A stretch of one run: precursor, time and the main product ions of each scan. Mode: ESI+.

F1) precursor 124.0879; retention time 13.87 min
peak_list <- data.frame(mzs = c(123.058, 123.089, 123.843, 123.966, 124.039, 124.088),
  intensities = c(4, 4, 1, 2, 15, 100))

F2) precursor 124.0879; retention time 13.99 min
peak_list <- data.frame(mzs = c(123.052, 123.092, 123.966, 124.040, 124.088),
  intensities = c(2, 9, 2, 23, 100))

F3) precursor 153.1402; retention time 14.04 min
peak_list <- data.frame(mzs = c(135.054, 153.141),
  intensities = c(7, 100))

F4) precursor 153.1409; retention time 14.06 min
peak_list <- data.frame(mzs = c(111.057, 153.140),
  intensities = c(4, 100))

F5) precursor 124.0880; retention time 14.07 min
peak_list <- data.frame(mzs = c(96.043, 124.088),
  intensities = c(2, 100))

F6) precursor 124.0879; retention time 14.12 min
peak_list <- data.frame(mzs = c(106.031, 124.087),
  intensities = c(4, 100))

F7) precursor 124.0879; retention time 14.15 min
peak_list <- data.frame(mzs = c(83.061, 124.087),
  intensities = c(4, 100))

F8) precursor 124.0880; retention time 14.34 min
peak_list <- data.frame(mzs = c(123.058, 123.091, 124.040, 124.088),
  intensities = c(4, 6, 24, 100))

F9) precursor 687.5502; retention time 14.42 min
peak_list <- data.frame(mzs = c(133.103, 177.120, 183.050, 206.140, 263.167, 318.175, 380.243, 409.265, 447.387, 550.479, 582.376, 587.464, 617.502, 667.460, 683.550, 684.561, 684.894, 685.528, 685.561, 685.812, 685.853, 687.556),
  intensities = c(4, 3, 2, 3, 4, 3, 4, 2, 5, 3, 3, 4, 7, 3, 4, 9, 3, 10, 13, 3, 3, 100))

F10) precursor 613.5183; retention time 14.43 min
peak_list <- data.frame(mzs = c(149.129, 177.168, 221.228, 223.197, 241.182, 263.161, 264.265, 269.298, 347.285, 392.357, 431.239, 431.383, 433.426, 524.323, 545.448, 578.516, 606.403, 610.424, 610.625, 611.500, 611.612, 613.515),
  intensities = c(3, 3, 3, 2, 3, 3, 3, 4, 3, 2, 4, 3, 2, 2, 4, 2, 2, 3, 2, 12, 3, 100))

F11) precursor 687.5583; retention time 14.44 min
peak_list <- data.frame(mzs = c(90.978, 123.128, 223.137, 246.174, 248.164, 249.147, 302.203, 355.229, 416.468, 449.414, 566.098, 618.518, 643.409, 644.259, 671.587, 680.474, 683.890, 684.559, 685.491, 685.542, 685.811, 687.551),
  intensities = c(3, 3, 5, 3, 3, 3, 3, 4, 3, 3, 3, 4, 3, 3, 3, 4, 5, 12, 3, 10, 3, 100))

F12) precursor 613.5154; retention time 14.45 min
peak_list <- data.frame(mzs = c(106.067, 131.068, 133.091, 167.055, 189.124, 223.133, 246.231, 261.229, 263.169, 264.164, 343.282, 373.273, 465.362, 473.401, 477.572, 502.021, 513.429, 514.365, 610.473, 611.239, 611.503, 613.515),
  intensities = c(3, 3, 3, 3, 3, 5, 2, 2, 10, 3, 3, 3, 2, 9, 2, 2, 5, 2, 2, 3, 16, 100))

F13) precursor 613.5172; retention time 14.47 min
peak_list <- data.frame(mzs = c(137.112, 141.128, 149.129, 234.227, 263.165, 264.162, 311.255, 317.266, 335.151, 337.280, 343.291, 349.314, 371.079, 473.403, 513.427, 514.426, 548.498, 557.401, 610.496, 610.560, 611.506, 613.515),
  intensities = c(3, 3, 3, 4, 5, 2, 3, 5, 3, 4, 2, 3, 3, 7, 9, 2, 2, 2, 3, 3, 17, 100))

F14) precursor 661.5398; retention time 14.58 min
peak_list <- data.frame(mzs = c(145.108, 260.304, 263.167, 264.182, 267.850, 421.362, 438.296, 454.650, 495.277, 521.424, 522.100, 552.347, 562.452, 574.537, 607.377, 641.457, 657.552, 658.544, 659.552, 661.538),
  intensities = c(2, 2, 3, 2, 3, 6, 4, 3, 3, 3, 2, 2, 3, 2, 3, 2, 10, 100, 38, 81))

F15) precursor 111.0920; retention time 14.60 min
peak_list <- data.frame(mzs = c(97.010, 111.092),
  intensities = c(14, 100))

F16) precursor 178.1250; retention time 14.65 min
peak_list <- data.frame(mzs = c(119.050, 119.083, 120.050, 120.083, 138.093, 160.093, 178.127),
  intensities = c(17, 6, 5, 7, 3, 5, 100))

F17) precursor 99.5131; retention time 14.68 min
peak_list <- data.frame(mzs = c(78.999, 88.004, 89.001, 97.010),
  intensities = c(8, 23, 11, 100))

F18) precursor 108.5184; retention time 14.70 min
peak_list <- data.frame(mzs = c(77.997, 87.003, 95.972, 96.011, 98.013, 98.919, 100.017),
  intensities = c(15, 87, 7, 44, 100, 7, 27))

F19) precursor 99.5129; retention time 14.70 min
peak_list <- data.frame(mzs = c(74.935, 79.001, 87.004, 88.005, 88.025, 89.003, 92.945, 96.010, 97.009, 98.006),
  intensities = c(8, 14, 29, 20, 12, 8, 5, 13, 100, 30))

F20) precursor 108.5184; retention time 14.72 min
peak_list <- data.frame(mzs = c(77.999, 82.074, 84.016, 87.005, 88.005, 93.022, 95.014, 96.010, 97.011, 97.954, 98.015, 98.914, 99.025, 99.099, 99.948, 100.004, 100.943, 105.009),
  intensities = c(23, 7, 8, 80, 10, 13, 6, 100, 8, 11, 79, 6, 8, 4, 7, 5, 6, 6))

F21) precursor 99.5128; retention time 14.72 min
peak_list <- data.frame(mzs = c(74.938, 87.004, 87.939, 88.005, 88.026, 88.060, 89.001, 96.009, 97.010, 98.008),
  intensities = c(9, 42, 4, 81, 7, 7, 24, 11, 100, 36))

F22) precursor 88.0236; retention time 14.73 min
peak_list <- data.frame(mzs = c(77.003, 78.000),
  intensities = c(100, 94))

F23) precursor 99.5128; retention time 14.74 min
peak_list <- data.frame(mzs = c(77.998, 78.999, 87.004, 88.006, 89.014, 96.008, 97.010, 98.008),
  intensities = c(8, 12, 46, 60, 8, 29, 100, 28))

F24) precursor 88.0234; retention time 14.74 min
peak_list <- data.frame(mzs = c(75.008, 77.020, 77.999, 85.009, 86.009),
  intensities = c(38, 48, 100, 95, 95))

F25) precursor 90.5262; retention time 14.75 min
peak_list <- data.frame(mzs = c(74.935, 78.003, 79.018, 82.014, 82.997, 87.004, 88.005, 88.023, 89.001),
  intensities = c(7, 13, 43, 7, 7, 100, 57, 34, 9))

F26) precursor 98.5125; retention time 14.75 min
peak_list <- data.frame(mzs = c(77.998, 78.893, 87.003, 88.022, 88.999, 90.930, 92.092, 95.013, 95.030, 96.008, 97.011),
  intensities = c(37, 15, 77, 13, 18, 14, 9, 14, 13, 97, 100))

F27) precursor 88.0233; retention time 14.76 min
peak_list <- data.frame(mzs = c(78.000, 82.995, 86.005),
  intensities = c(100, 38, 59))

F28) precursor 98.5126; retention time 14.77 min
peak_list <- data.frame(mzs = c(77.015, 77.996, 86.007, 87.005, 88.005, 90.947, 93.944, 96.009, 97.011),
  intensities = c(16, 11, 7, 100, 23, 11, 8, 90, 25))

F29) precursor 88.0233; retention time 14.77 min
peak_list <- data.frame(mzs = c(77.998, 86.007),
  intensities = c(89, 100))

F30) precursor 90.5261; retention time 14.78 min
peak_list <- data.frame(mzs = c(78.001, 79.017, 82.999, 87.004, 88.006, 88.022, 88.862),
  intensities = c(6, 3, 4, 100, 8, 10, 3))

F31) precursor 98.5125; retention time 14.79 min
peak_list <- data.frame(mzs = c(77.998, 78.998, 86.007, 87.004, 88.005, 90.008, 90.945, 92.948, 95.015, 96.010, 96.070, 97.012),
  intensities = c(18, 6, 8, 100, 14, 4, 4, 4, 6, 78, 7, 13))

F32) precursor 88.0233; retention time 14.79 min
peak_list <- data.frame(mzs = c(77.000, 77.998, 82.996, 86.007),
  intensities = c(20, 73, 19, 100))

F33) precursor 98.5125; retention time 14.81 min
peak_list <- data.frame(mzs = c(77.998, 86.005, 86.908, 87.004, 90.008, 90.947, 95.011, 96.009),
  intensities = c(10, 3, 3, 100, 4, 2, 5, 77))

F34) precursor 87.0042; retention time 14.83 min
peak_list <- data.frame(mzs = c(75.009, 80.013, 84.016, 87.001),
  intensities = c(21, 18, 100, 13))

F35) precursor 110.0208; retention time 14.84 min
peak_list <- data.frame(mzs = c(77.998, 87.004, 88.005, 95.012, 96.010, 97.009, 98.014, 99.014, 99.945, 105.015),
  intensities = c(11, 100, 3, 4, 61, 3, 5, 37, 2, 4))

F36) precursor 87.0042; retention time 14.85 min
peak_list <- data.frame(mzs = c(82.976, 84.016, 85.007, 87.005),
  intensities = c(8, 100, 17, 10))

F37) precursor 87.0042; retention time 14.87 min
peak_list <- data.frame(mzs = c(76.990, 84.015, 87.004),
  intensities = c(16, 100, 55))

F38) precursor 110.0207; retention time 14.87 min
peak_list <- data.frame(mzs = c(77.999, 82.996, 86.007, 87.005, 88.004, 90.950, 95.012, 96.010, 97.007, 98.017, 99.013, 99.949, 105.013, 106.015, 108.020, 110.020),
  intensities = c(19, 2, 5, 100, 4, 2, 6, 60, 4, 3, 35, 4, 4, 3, 4, 4))

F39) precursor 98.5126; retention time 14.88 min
peak_list <- data.frame(mzs = c(74.956, 77.998, 80.035, 82.995, 86.016, 87.005, 90.947, 95.011, 95.882, 96.010, 96.120, 97.011),
  intensities = c(3, 10, 4, 3, 3, 95, 8, 4, 3, 100, 2, 12))

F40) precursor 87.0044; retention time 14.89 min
peak_list <- data.frame(mzs = c(75.009, 76.995, 82.981, 84.014, 87.004),
  intensities = c(14, 23, 26, 100, 14))

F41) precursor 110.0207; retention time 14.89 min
peak_list <- data.frame(mzs = c(77.999, 86.006, 87.004, 88.004, 90.010, 95.012, 96.010, 98.014, 99.014, 99.949, 105.015, 106.017, 108.017, 110.020),
  intensities = c(9, 8, 100, 2, 3, 3, 67, 5, 25, 6, 4, 3, 3, 3))

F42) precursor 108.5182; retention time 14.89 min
peak_list <- data.frame(mzs = c(77.978, 77.998, 82.997, 86.007, 87.004, 90.947, 95.012, 96.009, 98.013, 99.014, 99.949, 100.922, 105.015),
  intensities = c(2, 19, 5, 9, 100, 4, 7, 61, 2, 3, 6, 2, 5))

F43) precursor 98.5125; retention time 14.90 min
peak_list <- data.frame(mzs = c(77.997, 86.008, 87.004, 87.124, 88.952, 90.949, 92.948, 95.012, 95.956, 96.010, 97.011),
  intensities = c(9, 10, 100, 2, 2, 5, 3, 7, 2, 51, 7))

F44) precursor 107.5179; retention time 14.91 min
peak_list <- data.frame(mzs = c(82.980, 84.017, 86.008, 88.952, 90.951, 93.021, 95.011, 95.030, 103.982, 104.021, 105.032),
  intensities = c(8, 27, 48, 5, 8, 100, 30, 6, 4, 8, 16))

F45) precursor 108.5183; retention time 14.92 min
peak_list <- data.frame(mzs = c(77.999, 82.996, 86.006, 87.004, 90.948, 94.018, 95.011, 96.010, 99.020, 99.949, 105.015),
  intensities = c(12, 4, 8, 100, 3, 3, 5, 52, 3, 5, 7))

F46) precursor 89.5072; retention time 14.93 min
peak_list <- data.frame(mzs = c(77.998, 86.007, 87.004),
  intensities = c(8, 9, 100))

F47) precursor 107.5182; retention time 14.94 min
peak_list <- data.frame(mzs = c(75.010, 77.001, 82.984, 84.014, 85.992, 86.007, 87.055, 88.952, 93.020, 95.011, 97.990, 105.031),
  intensities = c(4, 8, 6, 17, 5, 13, 5, 3, 100, 5, 5, 5))

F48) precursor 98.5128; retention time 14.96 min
peak_list <- data.frame(mzs = c(77.999, 86.005, 87.005, 88.004, 90.947, 95.011, 96.009, 97.010),
  intensities = c(7, 6, 100, 7, 5, 7, 39, 3))

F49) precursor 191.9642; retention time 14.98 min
peak_list <- data.frame(mzs = c(84.997, 88.970, 89.038, 90.900, 90.950, 107.052, 131.002, 133.068, 133.972, 146.978, 148.993, 149.017, 149.092, 150.939, 151.977, 155.975, 160.106, 164.985, 166.988, 167.971, 170.975, 184.924),
  intensities = c(10, 12, 10, 10, 17, 19, 15, 9, 10, 12, 28, 17, 11, 10, 11, 10, 15, 100, 23, 21, 10, 11))

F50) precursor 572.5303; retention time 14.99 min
peak_list <- data.frame(mzs = c(149.013, 164.991, 187.996, 247.930, 253.976, 263.246, 299.889, 320.678, 329.155, 337.204, 342.917, 390.140, 413.315, 428.926, 432.077, 434.700, 442.230, 444.196, 526.510, 527.011, 528.993, 531.518),
  intensities = c(9, 10, 10, 12, 7, 10, 7, 7, 8, 14, 8, 8, 9, 11, 7, 8, 7, 8, 100, 28, 8, 11))

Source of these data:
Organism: Mus musculus
Acquired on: maXis
Preparation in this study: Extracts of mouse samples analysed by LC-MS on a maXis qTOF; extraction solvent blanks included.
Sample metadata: model: MUP-uPA; genotype: Cd8a knockout
Study: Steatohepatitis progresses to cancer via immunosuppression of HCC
